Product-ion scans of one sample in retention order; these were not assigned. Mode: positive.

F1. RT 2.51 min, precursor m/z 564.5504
++++ (over 50%): m/z 414.264
+++ (15 to 50%): m/z 405.396, 471.305, 258.209, 301.185, 489.917, 416.306, 472.293, 207.067, 171.095, 125.042, 358.077, 411.722, 475.982, 445.995, 206.009, 421.919, 474.006, 171.063, 413.263, 454.937, 469.278, 475.310, 476.889, 473.305, 360.912, 186.038, 374.943
++ (4 to 15%): m/z 432.200, 399.937, 442.846, 475.228, 495.801, 339.346

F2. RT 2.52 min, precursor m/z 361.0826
++++ (over 50%): m/z 177.031, 194.990
+++ (15 to 50%): m/z 102.999, 173.042, 150.050, 263.140, 229.952, 252.023, 64.991, 170.955, 171.067, 270.085, 217.014, 265.086, 136.074, 120.945, 190.985, 213.003, 191.056, 207.015, 213.086, 229.069, 178.009, 211.057, 269.112, 131.006, 242.924, 162.045, 210.061, 202.168, 213.115, 161.039, 205.065, 231.024, 269.020, 335.154

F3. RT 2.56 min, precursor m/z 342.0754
++++ (over 50%): m/z 157.016, 218.934, 184.055, 112.025, 131.008, 176.909, 186.994, 194.926, 140.037, 175.029, 191.001, 112.993, 187.031, 131.040, 158.909, 168.977, 192.996, 105.035
+++ (15 to 50%): m/z 112.970, 104.962, 168.949, 193.032, 143.096, 164.915, 249.042, 268.036, 129.970, 156.967, 257.130, 117.114, 203.003, 174.943, 142.087, 159.017, 164.035, 199.014

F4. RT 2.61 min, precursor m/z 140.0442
++++ (over 50%): m/z 112.993
+++ (15 to 50%): m/z 103.021, 94.035, 112.038, 115.034

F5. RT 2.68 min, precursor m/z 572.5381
++++ (over 50%): m/z 526.501
+++ (15 to 50%): m/z 131.001, 527.004
++ (4 to 15%): m/z 442.483, 535.528, 409.980, 478.545, 525.740, 478.478, 498.496, 173.083, 430.399, 547.540, 396.275, 462.937, 171.061, 528.515, 442.884, 536.020, 149.010, 363.405, 527.512, 437.482, 448.387, 445.499, 150.008, 423.980, 445.890, 382.912, 451.073, 466.683, 330.193, 433.478, 466.795, 498.992, 204.803

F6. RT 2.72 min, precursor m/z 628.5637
++++ (over 50%): m/z 554.511, 517.511, 538.912
+++ (15 to 50%): m/z 555.024, 168.057, 480.814, 187.059, 134.913, 241.018, 446.848, 447.899, 451.133, 490.960, 538.043, 556.524, 457.009, 103.025, 611.834, 563.988, 586.184, 464.878, 498.479, 445.160, 429.224, 504.829, 335.099, 539.955, 521.926, 527.501, 536.956, 333.896, 502.834, 188.105, 502.081, 375.186, 435.036

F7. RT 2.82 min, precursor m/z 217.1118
++++ (over 50%): m/z 130.997, 149.007, 116.062, 167.957
+++ (15 to 50%): m/z 164.981, 112.025, 124.984, 135.026, 112.989, 127.035, 115.993, 117.040, 126.952, 148.088, 151.013

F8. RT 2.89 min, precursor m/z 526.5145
++++ (over 50%): m/z 437.195
+++ (15 to 50%): m/z 389.850, 218.005, 419.053, 415.401, 76.879, 295.183, 377.052, 230.918, 423.440, 162.090, 247.132, 453.188, 395.156, 438.185, 342.908, 364.999, 317.193, 392.879, 409.884, 437.096, 235.976, 376.257, 362.966, 440.261, 465.100, 266.161, 303.785, 410.859, 431.023
++ (4 to 15%): m/z 178.971, 232.801, 347.154, 339.159, 438.256

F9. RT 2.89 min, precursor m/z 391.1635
++++ (over 50%): m/z 149.023, 301.027, 243.082, 294.975, 245.093, 207.081
+++ (15 to 50%): m/z 225.001, 279.701, 313.088, 149.043, 279.924, 227.858, 274.999, 261.990, 325.079, 302.128, 389.160, 301.147, 363.148, 207.051, 280.993, 310.967, 100.987, 248.074, 389.355, 299.150, 271.082, 389.151, 92.025, 299.097, 372.161, 223.043, 267.054, 319.130, 225.986, 301.223

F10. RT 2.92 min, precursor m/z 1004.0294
++++ (over 50%): m/z 943.956, 171.063, 227.948
+++ (15 to 50%): m/z 793.467, 478.489, 848.148, 944.011, 336.119, 444.099, 788.791, 773.099, 674.476, 890.431, 945.042, 944.987
++ (4 to 15%): m/z 444.904, 444.854, 124.973, 232.219, 118.854

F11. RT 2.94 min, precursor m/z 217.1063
++++ (over 50%): m/z 131.004, 112.989, 103.005, 134.980
+++ (15 to 50%): m/z 112.030, 103.021, 110.024, 140.956, 144.077, 176.937, 143.074, 97.970, 116.980, 143.013
++ (4 to 15%): m/z 131.106, 129.934

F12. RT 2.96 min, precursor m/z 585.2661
++++ (over 50%): m/z 437.187, 438.204, 378.830, 209.005
+++ (15 to 50%): m/z 123.126, 405.985, 449.909, 493.038, 142.936, 428.875, 439.208, 256.133, 418.939, 318.991, 437.241, 439.256, 208.089, 344.996, 209.986, 447.878, 502.260, 194.000, 535.883, 136.072, 314.899, 323.178, 455.319, 434.070, 576.037, 422.970, 345.214, 135.021
++ (4 to 15%): m/z 449.011, 422.173, 403.944

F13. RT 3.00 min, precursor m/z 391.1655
++++ (over 50%): m/z 149.024, 142.091, 221.051, 316.110, 157.014, 244.951, 115.040, 207.023, 167.968
+++ (15 to 50%): m/z 294.070, 265.999, 129.024, 269.931, 199.056, 243.078, 183.934, 185.155, 131.074, 187.025, 254.097, 130.981, 209.013, 301.029, 100.995, 171.065, 238.884, 172.987, 243.098, 219.031, 389.255, 301.137, 117.013, 150.825, 299.104, 203.006, 331.078

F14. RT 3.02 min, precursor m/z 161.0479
++++ (over 50%): m/z 112.026, 103.025, 114.025, 112.992
+++ (15 to 50%): m/z 131.008, 121.034, 125.031, 108.039, 113.023, 122.025, 115.010, 117.010, 114.982

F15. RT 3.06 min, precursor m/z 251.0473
++++ (over 50%): m/z 161.031, 129.018, 102.999, 115.027
+++ (15 to 50%): m/z 140.051, 149.017, 157.051, 162.045, 162.156, 158.972, 98.979, 105.010, 144.077, 152.982, 157.012, 98.014, 104.925, 173.057, 128.999, 112.027, 131.004, 155.048, 133.030, 160.943, 159.052, 110.971, 102.117, 125.069, 188.995, 132.876
++ (4 to 15%): m/z 162.027, 191.023, 196.821

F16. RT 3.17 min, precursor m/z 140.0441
++++ (over 50%): m/z 112.989, 121.028
+++ (15 to 50%): m/z 98.974, 128.990, 84.009, 131.001, 112.029, 125.040
++ (4 to 15%): m/z 111.977

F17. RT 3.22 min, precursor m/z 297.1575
++++ (over 50%): m/z 131.069, 149.076, 131.002
+++ (15 to 50%): m/z 132.075, 142.965, 148.021, 112.122, 113.065, 140.025, 139.034, 94.860, 106.093, 140.180, 148.052, 185.932, 142.089, 113.019, 156.992, 186.992, 114.970, 128.963, 138.023, 239.893, 151.040, 177.056, 162.032, 117.008, 115.027, 121.067, 103.019, 116.987, 204.978, 119.065, 126.089, 186.923, 193.936

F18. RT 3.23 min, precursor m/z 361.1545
++++ (over 50%): m/z 361.150, 171.067, 194.984, 112.082, 287.146
+++ (15 to 50%): m/z 202.078, 140.956, 161.039, 229.070, 258.110, 195.007, 200.955, 240.139, 179.120, 189.049, 213.077, 198.003, 186.090, 214.108, 289.110, 136.072, 220.062, 224.911, 267.157, 308.182, 157.016, 173.041, 234.032, 130.090, 163.074, 190.041, 217.058, 269.021, 207.112, 212.999, 314.021

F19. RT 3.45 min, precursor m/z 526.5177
++++ (over 50%): m/z 437.199, 415.896, 169.060
+++ (15 to 50%): m/z 482.681, 342.176, 252.098, 479.476, 433.933, 131.003, 147.074, 284.154, 347.671, 447.234, 231.117, 386.121, 399.261, 328.684, 379.256, 133.060, 313.063, 377.214, 520.687, 187.037, 151.089, 167.960, 365.178, 404.175, 432.994, 164.918, 412.226, 438.188, 136.072, 250.123, 261.112, 457.209, 234.056

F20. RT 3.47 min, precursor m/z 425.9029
++++ (over 50%): m/z 278.077, 380.224, 277.053, 222.117, 218.128, 299.070, 312.202
+++ (15 to 50%): m/z 412.185, 279.049, 367.667, 249.092, 278.039, 290.138, 188.080, 209.054, 237.086, 282.103, 333.020, 223.054, 225.081, 296.955, 336.126, 237.190, 277.136, 331.169, 335.052, 250.141, 313.982, 317.834, 367.152, 177.969, 184.074, 316.223, 345.158, 424.156, 110.068

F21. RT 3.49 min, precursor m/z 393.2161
++++ (over 50%): m/z 393.210, 187.026, 149.021
+++ (15 to 50%): m/z 154.019, 379.120, 91.874, 248.092, 364.225, 203.026, 150.999, 171.065, 209.862, 258.113, 147.086, 130.999, 116.073, 192.017, 220.998, 217.938, 229.066, 236.175, 266.058, 303.113, 218.061, 319.059, 328.165, 112.040, 110.079, 232.007, 391.157, 188.028, 196.927, 262.956, 267.243, 338.881, 164.987

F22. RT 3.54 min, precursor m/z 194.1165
++++ (over 50%): m/z 100.969, 165.966, 112.995, 147.979, 112.029, 174.995, 134.059
+++ (15 to 50%): m/z 150.996, 128.961, 160.955, 163.964, 116.972, 146.970, 115.021, 109.032, 154.961, 157.012, 63.970, 107.004, 102.904, 126.107, 149.909

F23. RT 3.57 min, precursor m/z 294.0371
++++ (over 50%): m/z 105.070, 131.073, 112.987, 160.958, 204.039, 118.037
+++ (15 to 50%): m/z 163.051, 112.025, 203.128, 123.009, 208.985, 230.242, 96.991, 119.069, 171.067, 235.143, 147.970, 138.055, 134.980, 131.899, 189.006, 202.109, 223.105, 276.147, 110.077, 202.915
++ (4 to 15%): m/z 130.994, 132.982, 214.945

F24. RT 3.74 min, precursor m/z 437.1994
++++ (over 50%): m/z 171.065, 209.125, 282.895, 304.128, 261.086, 403.216, 321.143, 210.993, 216.993, 292.997, 303.951, 120.080, 148.115, 197.041, 372.812, 111.061, 198.989, 273.023, 115.040, 197.111, 249.145, 157.014, 289.182, 381.027, 408.218, 435.266
+++ (15 to 50%): m/z 176.968, 266.940, 344.094, 244.093, 402.789, 213.159, 254.985, 326.126, 397.202, 422.217

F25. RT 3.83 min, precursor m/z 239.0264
++++ (over 50%): m/z 146.974, 112.988, 106.949, 94.019, 148.953, 101.062, 144.029, 116.950, 130.994, 140.037, 154.958
+++ (15 to 50%): m/z 215.059, 174.982, 125.037, 136.904, 152.940, 168.058, 164.984, 206.989, 102.948, 128.968, 133.062, 118.967, 163.984, 99.970, 181.973, 131.069, 112.970, 148.973
++ (4 to 15%): m/z 161.964, 115.954

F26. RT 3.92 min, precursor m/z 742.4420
++++ (over 50%): m/z 528.334, 425.249, 398.042, 352.067, 524.307, 579.386, 450.824
+++ (15 to 50%): m/z 615.286, 171.066, 183.093, 510.317, 734.090, 530.327, 625.389, 318.224, 425.290, 113.071, 310.211, 319.211, 557.884, 541.679, 614.285, 300.147, 496.307, 175.108, 312.155, 373.135, 513.705, 263.104, 311.213, 423.307, 482.188, 614.753, 635.699, 455.272, 698.281

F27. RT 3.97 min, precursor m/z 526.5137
++++ (over 50%): m/z 437.193
+++ (15 to 50%): m/z 438.192, 475.184, 478.553, 392.138, 524.769, 434.103, 165.106, 209.079, 295.128, 263.137
++ (4 to 15%): m/z 324.985, 451.179, 334.012, 377.183, 145.067, 387.388, 392.859, 388.202, 390.203, 405.904, 487.178, 218.096, 188.956, 391.945, 202.129, 471.278, 483.516, 433.929, 393.414, 426.969, 448.951, 222.066, 257.012, 438.256, 136.072

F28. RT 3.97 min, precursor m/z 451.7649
++++ (over 50%): m/z 173.127, 418.186, 281.222, 300.964, 358.057, 352.193, 305.152
+++ (15 to 50%): m/z 389.262, 258.139, 301.036, 305.110, 210.003, 307.163, 348.208, 333.213, 267.018, 319.028, 393.186, 144.103, 359.059, 374.081, 411.181, 106.058, 120.091, 240.096, 361.331, 413.300, 269.102, 355.669, 415.372, 360.326, 171.064, 173.080, 261.964, 303.172, 259.047

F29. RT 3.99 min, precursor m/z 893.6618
++++ (over 50%): m/z 888.393, 889.885, 890.390, 891.394, 890.916, 889.736, 891.651
+++ (15 to 50%): m/z 871.363, 853.129, 890.866, 891.172, 890.627, 187.108, 890.110, 892.110, 872.367, 387.928, 881.169, 890.433, 437.740, 889.428, 116.070, 171.059, 870.870, 878.621, 211.134, 890.739, 808.016, 890.171, 891.885, 886.288, 147.071, 525.234, 843.122, 370.976, 758.818

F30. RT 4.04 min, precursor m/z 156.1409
++++ (over 50%): m/z 112.991, 131.004
+++ (15 to 50%): m/z 56.085, 100.993, 98.974, 116.985, 149.009

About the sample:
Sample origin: Homo sapiens
Mass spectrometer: maXis
Preparation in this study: UPLC separation with high-resolution qTOF MS on a Bruker maXis.
Clinical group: cystic fibrosis
Material: sputum
Method: UPLC, Bruker maXis
Title: UPLC May 2014 CF Sputum
Keywords: Cystic Fibrosis
